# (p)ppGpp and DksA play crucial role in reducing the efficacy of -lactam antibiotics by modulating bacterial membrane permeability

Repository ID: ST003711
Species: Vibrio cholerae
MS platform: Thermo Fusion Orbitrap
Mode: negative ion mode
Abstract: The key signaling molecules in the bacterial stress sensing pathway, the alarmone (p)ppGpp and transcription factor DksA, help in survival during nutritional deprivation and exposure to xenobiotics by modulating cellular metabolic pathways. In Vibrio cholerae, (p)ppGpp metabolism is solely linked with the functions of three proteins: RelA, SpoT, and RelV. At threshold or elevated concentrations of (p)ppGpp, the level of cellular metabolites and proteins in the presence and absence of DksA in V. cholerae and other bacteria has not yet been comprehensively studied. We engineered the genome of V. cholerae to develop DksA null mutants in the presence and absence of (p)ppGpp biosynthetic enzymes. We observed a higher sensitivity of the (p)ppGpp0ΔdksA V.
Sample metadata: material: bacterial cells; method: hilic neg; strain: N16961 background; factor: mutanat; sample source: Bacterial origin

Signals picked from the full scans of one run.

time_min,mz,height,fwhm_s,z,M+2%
19.62,136.9910,7.9e3,92,-,-
19.62,401.3023,6.8e3,7,-,-
19.62,144.0565,5.1e3,39,-,-
19.62,82.0296,4.7e3,28,-,-
19.62,105.0456,4.7e3,23,-,-
19.65,91.0300,2.3e4,99,-,-
19.65,157.0519,1.1e4,23,-,-
19.65,92.0252,1.1e4,57,-,-
19.65,212.9892,8.6e3,81,-,-
19.65,229.0018,8.6e3,99,-,-
19.65,123.0562,8.1e3,74,-,-
19.65,148.0259,8.1e3,50,-,-
19.65,206.1550,8.0e3,9,-,-
19.65,167.1189,5.3e3,12,-,-
19.65,221.9706,5.1e3,55,-,-
19.65,435.2698,4.8e3,64,-,-
19.68,406.9495,1.2e4,12,-,-
19.68,408.9467,8.4e3,20,-,-
19.68,164.0208,8.0e3,81,-,-
19.68,404.9524,7.5e3,16,-,-
19.68,374.9855,7.2e3,9,-,-
19.68,394.9050,7.2e3,16,-,-
19.68,416.8479,6.6e3,23,-,-
19.68,227.9829,5.7e3,79,-,-
19.68,108.0202,5.3e3,64,-,-
19.68,338.7754,5.0e3,18,-,-
19.71,134.0471,3.3e4,41,-,-
19.71,402.2725,1.2e4,81,1,-
19.71,414.3591,7.6e3,14,-,-
19.71,409.3116,6.7e3,16,-,-
19.71,414.8505,6.6e3,55,-,-
19.71,125.8989,6.4e3,30,-,-
19.71,420.9651,6.2e3,35,-,-
19.71,460.7973,5.9e3,99,-,-
19.74,172.9578,3.5e4,433,-,-
19.74,368.8358,2.5e4,703,-,-
19.74,350.8697,1.8e4,85,-,-
19.74,342.2513,1.7e4,64,1,-
19.74,405.2470,1.2e4,76,-,-
19.74,448.8468,7.6e3,159,-,-
